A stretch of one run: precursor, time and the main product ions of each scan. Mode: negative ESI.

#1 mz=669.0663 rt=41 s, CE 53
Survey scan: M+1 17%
58.1413(0.78) 63.6633(0.74) 73.7753(0.83) 85.2219(0.85) 86.5036(0.88) 88.5280(1.00) 95.9737(0.77) 127.3737(0.80) 158.5203(0.90)

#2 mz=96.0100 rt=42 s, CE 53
53.3212(0.37) 53.6112(0.39) 68.0141(1.00) 80.0636(0.45) 83.0107(0.40)

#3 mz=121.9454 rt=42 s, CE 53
51.0445(0.17) 55.7195(0.17) 57.3580(0.18) 61.9883(1.00) 63.4894(0.17) 65.4052(0.21) 71.9506(0.21)

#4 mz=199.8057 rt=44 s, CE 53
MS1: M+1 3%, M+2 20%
51.5378(0.76) 53.1058(0.83) 56.2142(0.78) 93.4192(0.87) 97.6896(0.78) 119.7772(0.87) 127.0636(1.00)

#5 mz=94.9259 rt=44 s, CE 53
51.8138(0.44) 52.2471(0.52) 55.8308(0.46) 63.9715(0.41) 89.7956(0.52) 91.9745(1.00)

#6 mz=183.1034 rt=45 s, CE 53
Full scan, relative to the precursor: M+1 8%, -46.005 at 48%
50.0377(0.31) 56.0168(0.30) 69.0347(0.62) 161.2077(0.35) 183.1034(1.00)

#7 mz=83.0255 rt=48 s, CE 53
54.5660(0.27) 83.0255(1.00)

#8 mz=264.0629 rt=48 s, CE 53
52.7312(0.60) 72.7962(0.71) 84.3699(0.67) 91.9757(1.00) 109.2965(0.63) 118.5693(0.62) 125.5033(0.63) 142.0926(0.76) 174.9107(0.78) 183.5566(0.62)

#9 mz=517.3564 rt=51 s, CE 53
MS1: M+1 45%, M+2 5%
63.9522(0.06) 79.9577(0.25) 95.9534(0.10) 96.9611(1.00) 112.9430(0.06) 162.9194(0.07) 205.8566(0.07) 401.3355(0.07) 424.8565(0.07) 517.3550(0.25)

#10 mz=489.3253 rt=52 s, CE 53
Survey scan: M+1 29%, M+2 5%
79.9577(0.26) 91.9741(0.04) 95.9532(0.14) 96.9610(1.00) 409.3693(0.04) 489.3256(0.31)

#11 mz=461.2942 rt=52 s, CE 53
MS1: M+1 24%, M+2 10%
79.9576(0.23) 95.9531(0.12) 96.9610(1.00) 363.3275(0.02) 381.3374(0.03) 461.2949(0.21)

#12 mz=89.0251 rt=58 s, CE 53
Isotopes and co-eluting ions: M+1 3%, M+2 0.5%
71.0138(0.03) 87.0092(0.01) 89.0250(1.00)

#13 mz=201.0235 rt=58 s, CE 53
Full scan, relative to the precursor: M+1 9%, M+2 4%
79.9577(0.37) 80.9656(0.03) 106.0437(0.25) 108.0230(0.02) 121.0673(1.00) 201.0235(0.44)

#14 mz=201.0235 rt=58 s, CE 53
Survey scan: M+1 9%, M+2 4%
79.9577(0.37) 80.9572(0.04) 80.9656(0.03) 106.0436(0.07) 107.0471(0.23) 121.0672(0.09) 122.0707(1.00)

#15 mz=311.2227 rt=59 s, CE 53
79.9576(0.45) 119.0516(0.68) 133.0672(0.08) 170.0054(0.03) 183.0130(1.00) 184.0208(0.05) 197.0287(0.19) 198.0367(0.02) 249.2228(0.03) 311.2209(0.11)

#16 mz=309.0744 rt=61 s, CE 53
79.9579(0.75) 96.9610(0.97) 183.0113(1.00)

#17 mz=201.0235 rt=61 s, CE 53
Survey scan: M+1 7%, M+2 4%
60.9192(0.39) 79.9577(0.64) 81.9538(0.71) 121.0675(1.00) 123.0463(0.76)

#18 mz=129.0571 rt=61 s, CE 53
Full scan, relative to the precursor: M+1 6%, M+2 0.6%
70.7629(0.03) 83.6387(0.04) 85.0301(0.05) 87.5147(0.04) 91.4106(0.05) 104.7468(0.04) 129.0571(1.00)

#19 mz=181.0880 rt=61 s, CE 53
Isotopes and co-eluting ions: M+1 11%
69.0345(0.07) 109.0673(0.03) 137.0984(1.00) 181.0878(0.18)

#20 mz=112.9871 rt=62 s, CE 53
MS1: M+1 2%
68.9958(1.00) 112.9868(0.04)

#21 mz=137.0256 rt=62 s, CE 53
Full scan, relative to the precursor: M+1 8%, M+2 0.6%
65.0396(0.08) 93.0353(1.00) 137.0255(0.18)

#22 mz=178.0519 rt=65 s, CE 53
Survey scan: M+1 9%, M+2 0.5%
50.6944(0.35) 52.9537(0.32) 55.2581(0.33) 68.7562(0.34) 103.3622(0.39) 128.7744(0.41) 134.0628(1.00) 178.0524(0.99)

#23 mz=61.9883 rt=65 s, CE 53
61.9882(1.00)

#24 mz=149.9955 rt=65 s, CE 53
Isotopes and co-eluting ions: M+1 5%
71.9260(0.24) 91.9756(0.31) 96.1035(0.25) 106.0058(0.54) 149.9958(1.00)

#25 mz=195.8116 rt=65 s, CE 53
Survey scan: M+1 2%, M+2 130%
64.2822(0.05) 65.4238(0.06) 79.7997(0.06) 160.8433(1.00) 161.6992(0.07) 195.8120(0.44)

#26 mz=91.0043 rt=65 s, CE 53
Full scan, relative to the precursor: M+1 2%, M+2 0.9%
50.4969(1.00) 55.7588(0.85) 71.5327(0.90)

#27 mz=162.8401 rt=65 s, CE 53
63.8649(0.63) 70.7302(0.60) 108.6812(0.64) 162.8409(1.00)

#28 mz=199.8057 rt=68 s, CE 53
58.9301(0.82) 80.1893(0.97) 86.7945(0.98) 127.2907(1.00) 137.1858(0.94) 137.6697(0.95) 150.8276(0.84) 161.4016(0.90) 161.8056(0.86)

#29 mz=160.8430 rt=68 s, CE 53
67.8923(0.03) 73.0085(1.00) 81.0101(0.04) 93.0155(0.24) 101.0041(0.09) 121.0107(0.84) 130.8533(0.04) 141.0167(0.24) 146.1750(0.04)

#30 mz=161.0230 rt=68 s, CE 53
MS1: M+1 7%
65.0772(0.32) 74.0119(0.51) 115.9222(0.42) 122.0145(1.00)

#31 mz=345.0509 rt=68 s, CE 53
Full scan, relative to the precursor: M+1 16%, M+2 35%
51.1910(0.22) 110.5289(0.22) 121.0106(0.20) 127.4647(0.22) 161.0230(1.00) 181.5990(0.27)

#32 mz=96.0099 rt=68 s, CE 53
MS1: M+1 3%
50.0032(0.42) 65.9679(0.11) 68.0141(1.00) 96.0100(0.31)

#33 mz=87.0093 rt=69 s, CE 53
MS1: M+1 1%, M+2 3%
50.5303(0.64) 51.7074(0.63) 58.3640(0.76) 60.2733(0.75) 81.3157(1.00)

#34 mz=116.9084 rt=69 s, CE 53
50.4112(0.12) 55.4715(0.14) 67.5865(0.13) 73.5550(0.16) 76.1428(0.16) 84.7203(0.15) 88.1460(0.16) 99.9268(1.00) 103.3574(0.15) 108.9537(0.16)

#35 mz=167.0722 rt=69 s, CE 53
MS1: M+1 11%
53.2795(0.23) 54.7834(0.24) 123.0829(1.00) 125.9471(0.25)

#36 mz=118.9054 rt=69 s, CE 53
52.7997(0.82) 58.1631(0.78) 65.3818(1.00) 75.6551(0.93) 82.7343(0.89) 84.3089(0.95) 87.0757(0.99)

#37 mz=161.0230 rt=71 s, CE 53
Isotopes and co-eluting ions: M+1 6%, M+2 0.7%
50.6709(0.31) 51.2505(0.33) 53.2074(0.31) 54.0992(0.32) 54.6247(0.31) 63.9941(0.36) 161.0228(1.00)

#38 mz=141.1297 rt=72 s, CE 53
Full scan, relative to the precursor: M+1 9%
85.0664(1.00) 113.0987(0.89) 118.0226(0.20) 141.1299(0.85)

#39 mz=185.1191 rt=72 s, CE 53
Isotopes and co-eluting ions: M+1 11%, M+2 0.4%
85.0666(0.42) 86.0699(0.35) 91.9741(0.26) 114.1022(0.63) 142.1329(1.00)

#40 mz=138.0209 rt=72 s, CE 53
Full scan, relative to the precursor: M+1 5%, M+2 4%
50.8004(0.20) 50.8205(0.18) 56.1388(0.20) 56.5148(0.22) 79.8122(0.18) 98.2638(0.23) 108.0231(0.62) 138.0209(1.00)

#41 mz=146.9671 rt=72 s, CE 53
51.1190(0.11) 52.8252(0.11) 61.9883(1.00) 62.9213(0.10) 64.2483(0.12) 76.0347(0.11) 136.6293(0.12)

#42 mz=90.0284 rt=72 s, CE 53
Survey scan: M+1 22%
62.0723(0.56) 65.9633(0.54) 83.9386(0.63) 90.0287(1.00)

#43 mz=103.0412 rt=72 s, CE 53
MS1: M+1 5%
54.9765(0.79) 59.0137(0.85) 73.0296(1.00) 103.0412(0.96)

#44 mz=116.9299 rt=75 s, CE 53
59.0136(0.15) 73.0299(0.15) 91.9734(0.25) 99.9268(1.00) 116.9299(0.96)

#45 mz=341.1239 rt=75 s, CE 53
124.8595(0.76) 183.9645(0.87) 196.8169(0.86) 203.7577(0.78) 219.0498(0.94) 265.0986(1.00) 320.0408(0.82)

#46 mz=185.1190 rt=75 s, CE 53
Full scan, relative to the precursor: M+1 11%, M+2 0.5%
59.0137(1.00) 81.9134(0.10) 91.9753(0.12) 121.8906(0.13)

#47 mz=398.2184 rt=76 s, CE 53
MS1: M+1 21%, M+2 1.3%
50.2321(0.20) 50.2770(0.19) 50.9546(0.19) 54.5928(0.20) 61.9883(1.00) 80.8605(0.20) 100.9774(0.26) 110.6696(0.33) 119.7126(0.27)

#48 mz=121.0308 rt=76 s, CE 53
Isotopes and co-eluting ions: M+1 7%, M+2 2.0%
50.7504(0.13) 52.6152(0.13) 55.5860(0.13) 59.0942(0.13) 59.7237(0.14) 72.6491(0.13) 91.0397(0.15) 91.9735(0.14) 112.7328(0.14) 121.0311(1.00)

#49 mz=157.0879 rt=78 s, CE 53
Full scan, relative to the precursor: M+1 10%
50.0940(0.06) 52.5558(0.07) 59.0136(1.00) 62.1720(0.07) 90.9101(0.08) 91.9743(0.12) 108.7308(0.08) 121.8288(0.09) 143.6534(0.09)

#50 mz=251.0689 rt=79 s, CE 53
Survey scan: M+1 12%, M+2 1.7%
55.4913(0.14) 59.5963(0.12) 69.1242(0.13) 91.4087(0.14) 91.9733(0.15) 120.8458(0.14) 145.0280(1.00)

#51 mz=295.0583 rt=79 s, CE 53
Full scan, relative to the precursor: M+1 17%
53.4102(0.65) 59.6977(0.63) 61.9573(0.60) 62.8670(0.59) 73.6259(0.70) 91.9758(1.00) 119.9576(0.72) 127.6495(0.80)

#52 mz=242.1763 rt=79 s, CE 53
74.0119(0.07) 91.9761(0.03) 121.0111(0.03) 122.0141(0.18) 142.0198(0.05) 161.0228(0.14) 162.0263(1.00) 185.0467(0.03) 225.1499(0.04) 242.1768(0.11)

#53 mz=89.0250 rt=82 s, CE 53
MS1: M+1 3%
64.1850(0.02) 75.5140(0.03) 89.0250(1.00)

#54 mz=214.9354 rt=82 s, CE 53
53.9899(0.20) 62.0313(0.21) 72.9857(0.24) 78.9193(1.00) 84.0686(0.21) 118.1496(0.25)

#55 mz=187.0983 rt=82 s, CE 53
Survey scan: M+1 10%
57.0344(0.07) 97.0669(0.13) 110.0965(0.03) 123.0827(0.07) 125.0985(1.00) 125.9446(0.03) 130.1043(0.03) 130.1587(0.03) 143.0514(0.12) 187.0983(0.59)

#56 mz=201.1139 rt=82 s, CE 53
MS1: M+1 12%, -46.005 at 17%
53.9550(0.26) 57.0344(0.48) 58.9248(0.27) 62.0207(0.34) 74.0248(0.46) 122.1429(0.29) 139.1134(0.65) 157.0669(0.39) 157.1238(0.45) 201.1140(1.00)

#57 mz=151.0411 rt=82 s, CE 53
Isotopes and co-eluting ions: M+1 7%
57.7156(0.12) 59.0039(0.12) 72.6067(0.14) 91.9745(0.29) 104.3047(0.15) 109.0673(1.00)

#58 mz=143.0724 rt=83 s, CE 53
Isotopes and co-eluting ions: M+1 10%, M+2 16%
63.0266(0.08) 64.0887(0.08) 97.0667(0.12) 143.0724(1.00)

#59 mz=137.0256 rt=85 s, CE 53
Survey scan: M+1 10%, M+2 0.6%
65.0396(0.08) 93.0354(1.00) 137.0257(0.16)

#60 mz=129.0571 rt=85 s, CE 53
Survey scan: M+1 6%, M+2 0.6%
85.9926(0.05) 91.9737(0.07) 118.8950(0.06) 129.0571(1.00)

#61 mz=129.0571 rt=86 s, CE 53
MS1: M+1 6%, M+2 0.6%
70.3050(0.91) 97.6339(0.87) 102.1141(0.98) 102.9589(0.89) 111.2492(1.00)

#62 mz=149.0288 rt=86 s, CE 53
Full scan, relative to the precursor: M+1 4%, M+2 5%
59.0220(0.07) 101.0255(0.20) 115.8545(0.09) 149.0288(1.00)

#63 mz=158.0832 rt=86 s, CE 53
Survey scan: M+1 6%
66.0670(0.04) 74.0248(1.00) 114.0934(0.07) 116.0730(0.05) 146.8615(0.05) 158.0829(0.22)

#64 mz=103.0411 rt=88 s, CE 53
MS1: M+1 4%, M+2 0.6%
57.0344(0.24) 58.0378(1.00) 62.0045(0.19) 63.9098(0.13)

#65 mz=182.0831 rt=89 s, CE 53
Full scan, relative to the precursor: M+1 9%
91.9765(0.09) 136.0784(0.07) 138.0938(0.27) 182.0831(1.00)

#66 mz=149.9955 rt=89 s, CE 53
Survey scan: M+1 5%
60.6609(0.42) 61.4252(0.43) 65.7411(0.42) 88.7282(0.40) 106.0060(0.63) 149.9952(1.00)

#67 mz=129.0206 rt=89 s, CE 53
85.0300(1.00) 101.0256(0.46) 129.0206(0.48)

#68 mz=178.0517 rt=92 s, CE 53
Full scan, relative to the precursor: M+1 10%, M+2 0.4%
132.0466(0.06) 134.0623(1.00) 178.0519(0.93)

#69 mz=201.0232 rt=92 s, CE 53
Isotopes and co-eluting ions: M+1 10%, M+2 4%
79.9576(0.38) 80.9655(0.03) 106.0436(0.24) 108.0230(0.03) 121.0672(1.00) 201.0235(0.50)

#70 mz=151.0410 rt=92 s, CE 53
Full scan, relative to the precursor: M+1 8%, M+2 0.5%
92.0228(0.05) 92.0277(0.11) 93.0309(0.40) 95.0147(0.24) 96.0181(0.32) 108.0231(0.17) 109.0263(0.40) 124.0137(0.05) 136.0176(0.16) 137.0212(1.00)

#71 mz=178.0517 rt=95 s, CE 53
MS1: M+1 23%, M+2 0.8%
55.0088(0.13) 58.9305(0.12) 79.9577(1.00) 91.9765(0.33) 98.9921(0.16) 101.9949(0.14) 132.0742(0.13) 135.0660(0.29) 164.0141(0.13)

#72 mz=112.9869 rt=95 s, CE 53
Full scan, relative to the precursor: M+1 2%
68.9957(1.00) 112.9870(0.04)

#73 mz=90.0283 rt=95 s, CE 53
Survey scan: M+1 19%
72.0173(0.03) 88.0127(0.02) 90.0285(1.00)

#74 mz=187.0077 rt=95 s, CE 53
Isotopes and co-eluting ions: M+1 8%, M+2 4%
79.9576(0.24) 80.9657(0.03) 106.0437(0.04) 107.0515(1.00) 115.0222(0.20) 123.0467(0.05) 187.0078(0.24)

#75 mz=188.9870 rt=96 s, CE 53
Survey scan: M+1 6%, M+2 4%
79.9577(0.11) 82.0386(0.02) 92.0232(0.02) 108.0230(0.03) 109.0261(0.10) 109.0314(0.08) 110.0343(1.00)

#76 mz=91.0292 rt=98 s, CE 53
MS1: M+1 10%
59.6734(0.03) 64.3900(0.03) 66.8431(0.03) 77.6842(0.03) 78.9708(0.03) 91.0293(1.00)

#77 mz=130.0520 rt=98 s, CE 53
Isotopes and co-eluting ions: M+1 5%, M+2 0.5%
58.0297(0.16) 74.0250(1.00) 86.0618(0.07) 88.0411(0.23) 130.0522(0.20)

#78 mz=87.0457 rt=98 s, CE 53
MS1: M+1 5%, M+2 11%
69.0346(0.10) 70.0353(0.01) 87.0457(1.00)

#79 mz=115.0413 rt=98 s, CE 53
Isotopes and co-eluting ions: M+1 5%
53.5812(0.18) 54.1820(0.14) 80.0298(0.19) 87.0459(0.18) 115.0417(1.00)

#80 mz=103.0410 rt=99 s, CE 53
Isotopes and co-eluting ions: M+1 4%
57.0344(0.85) 59.0137(0.58) 73.0296(0.35) 103.0412(1.00)

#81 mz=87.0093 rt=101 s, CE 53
65.9326(0.14) 68.8807(0.13) 69.0346(1.00) 71.9030(0.12) 73.9127(0.11) 87.0094(0.56)

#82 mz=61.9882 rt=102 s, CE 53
61.9883(1.00)

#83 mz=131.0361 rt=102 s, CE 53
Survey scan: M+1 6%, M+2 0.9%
64.2569(0.83) 70.7773(0.80) 71.1928(0.82) 72.4945(1.00) 86.5447(0.97)

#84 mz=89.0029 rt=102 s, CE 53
71.0139(1.00) 87.0093(0.62)

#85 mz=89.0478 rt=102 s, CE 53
71.0140(1.00) 87.0094(0.73)

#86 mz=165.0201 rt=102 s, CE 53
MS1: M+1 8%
58.2865(0.27) 66.1487(0.32) 73.7700(0.30) 79.9577(0.37) 121.0310(1.00) 126.1402(0.38) 129.3571(0.32)

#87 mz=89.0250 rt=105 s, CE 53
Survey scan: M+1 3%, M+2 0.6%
71.0140(0.03) 87.0094(0.02) 89.0251(1.00)

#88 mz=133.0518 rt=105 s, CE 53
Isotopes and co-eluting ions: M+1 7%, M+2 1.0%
72.9933(0.89) 73.9965(0.74) 75.0090(1.00) 76.0124(0.75) 79.9578(0.46) 100.0548(0.32)

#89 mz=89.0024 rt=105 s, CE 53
71.0140(1.00) 87.0094(0.61)

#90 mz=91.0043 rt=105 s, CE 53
52.0949(0.91) 62.0416(0.89) 79.1568(1.00)

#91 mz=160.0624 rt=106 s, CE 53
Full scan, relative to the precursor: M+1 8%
88.0411(1.00) 95.9567(0.36) 160.0620(0.87)

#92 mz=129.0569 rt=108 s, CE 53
62.9180(0.03) 85.0300(1.00) 101.0257(0.36) 129.0570(0.09)

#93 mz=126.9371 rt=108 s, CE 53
71.9347(0.46) 82.9465(1.00) 91.9720(0.85) 91.9769(0.80)

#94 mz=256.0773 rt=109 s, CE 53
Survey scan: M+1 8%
53.1038(0.65) 64.5845(0.72) 65.7636(0.67) 83.9628(0.62) 91.2865(0.79) 91.9768(1.00) 152.7732(0.62)

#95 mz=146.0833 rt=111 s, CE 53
57.0887(0.55) 70.1114(0.64) 71.0502(0.79) 73.7881(0.59) 80.6965(0.54) 87.4848(0.55) 91.4302(0.58) 91.9754(1.00)

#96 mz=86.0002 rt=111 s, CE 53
50.8289(0.19) 56.6259(0.19) 60.5435(0.18) 86.0002(1.00)

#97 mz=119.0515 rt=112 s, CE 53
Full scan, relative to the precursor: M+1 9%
56.7300(0.13) 63.3161(0.12) 74.7230(0.15) 119.0517(1.00)

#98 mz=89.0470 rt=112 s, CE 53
71.0139(1.00) 87.0093(0.80)

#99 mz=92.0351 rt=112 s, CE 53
51.3304(0.18) 54.2465(0.19) 58.8127(0.23) 60.5373(0.17) 86.5494(0.21) 92.0352(1.00)

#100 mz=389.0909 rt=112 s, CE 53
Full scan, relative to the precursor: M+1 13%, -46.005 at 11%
55.0273(0.12) 79.9576(1.00) 80.9655(0.17) 91.9744(0.31) 118.1140(0.15) 137.0251(0.19) 250.1245(0.16) 294.7442(0.15) 317.1754(0.15) 389.0928(0.45)

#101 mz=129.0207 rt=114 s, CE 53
84.9438(0.44) 85.0300(1.00) 101.0255(0.37) 129.0206(0.42)

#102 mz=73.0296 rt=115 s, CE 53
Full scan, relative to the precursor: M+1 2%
55.0186(0.19) 73.0296(1.00)

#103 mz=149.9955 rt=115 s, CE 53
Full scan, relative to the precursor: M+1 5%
54.6304(0.39) 62.6242(0.38) 98.2750(0.53) 147.1386(0.39) 149.9947(1.00)

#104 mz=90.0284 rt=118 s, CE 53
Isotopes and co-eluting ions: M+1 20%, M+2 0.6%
72.0174(0.03) 76.8828(0.01) 88.0126(0.02) 90.0284(1.00)

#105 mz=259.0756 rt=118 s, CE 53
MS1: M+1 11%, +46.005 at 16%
56.7413(0.32) 62.4731(0.30) 66.6702(0.33) 89.0075(1.00) 125.8040(0.33) 130.0346(0.58) 146.2475(0.44)

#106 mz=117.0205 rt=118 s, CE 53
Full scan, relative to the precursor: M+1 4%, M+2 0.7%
56.0221(0.15) 64.9229(0.07) 73.0297(0.29) 74.0330(1.00) 91.9763(0.11) 93.0640(0.10)

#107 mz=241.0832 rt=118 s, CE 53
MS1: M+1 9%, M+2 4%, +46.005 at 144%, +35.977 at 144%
79.2057(0.25) 91.9750(0.52) 94.6042(0.28) 100.3402(0.26) 102.4695(0.25) 139.5759(0.26) 146.5811(0.24) 151.6480(0.26) 161.0225(0.40) 241.0843(1.00)

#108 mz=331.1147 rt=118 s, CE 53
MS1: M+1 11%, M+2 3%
52.9261(0.13) 60.0612(0.15) 63.9447(0.15) 89.0250(1.00) 91.8854(0.17) 91.9747(0.42) 152.9306(0.21) 275.9088(0.19)

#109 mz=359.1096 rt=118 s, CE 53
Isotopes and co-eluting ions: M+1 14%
53.5215(0.55) 53.6870(0.45) 54.9581(0.47) 57.1948(0.46) 61.5069(0.47) 76.5340(0.49) 91.9739(1.00) 147.5053(0.54) 173.2129(0.53)

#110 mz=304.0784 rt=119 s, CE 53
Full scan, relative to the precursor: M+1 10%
51.9234(0.78) 54.1103(0.68) 55.5384(0.74) 61.9882(1.00) 63.8389(0.83) 71.6399(0.84) 72.2343(0.83) 88.3998(0.85) 95.7378(0.78) 221.5937(0.79)

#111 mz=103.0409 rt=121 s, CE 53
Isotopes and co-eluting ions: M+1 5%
57.0344(0.78) 59.0136(0.53) 73.0297(0.40) 103.0414(1.00)

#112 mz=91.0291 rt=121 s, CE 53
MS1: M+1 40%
91.0293(1.00)

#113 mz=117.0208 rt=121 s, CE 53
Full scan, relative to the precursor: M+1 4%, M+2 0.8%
50.8605(0.17) 60.5930(0.17) 69.9931(0.17) 73.0296(0.98) 75.0339(1.00) 78.6365(0.17)

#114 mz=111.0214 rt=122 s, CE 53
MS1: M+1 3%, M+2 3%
58.9228(0.10) 63.9914(0.12) 65.0011(0.11) 88.0049(0.11) 91.9732(0.18) 111.0214(1.00)

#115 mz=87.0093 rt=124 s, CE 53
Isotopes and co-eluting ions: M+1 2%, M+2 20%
58.0984(0.40) 65.1756(0.34) 69.0068(0.43) 70.8234(0.38) 71.5170(0.36) 82.2059(0.36) 87.0094(1.00)

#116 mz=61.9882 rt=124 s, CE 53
61.9884(1.00)

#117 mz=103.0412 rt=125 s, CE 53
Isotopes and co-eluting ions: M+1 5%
55.9196(0.12) 57.0344(0.92) 59.0136(0.47) 73.0297(0.21) 103.0413(1.00)

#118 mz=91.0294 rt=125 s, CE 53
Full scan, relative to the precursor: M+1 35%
52.5430(0.08) 60.0463(0.10) 72.4164(0.10) 86.9486(0.10) 91.0293(1.00)

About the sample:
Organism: Rattus norvegicus
Acquired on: Thermo Q Exactive Orbitrap
Sample: health: control (group housed); treatment: fluoxetine; time: 3 weeks treatment; dose: 15 mg/kg/day; material: serum; group: Control
Data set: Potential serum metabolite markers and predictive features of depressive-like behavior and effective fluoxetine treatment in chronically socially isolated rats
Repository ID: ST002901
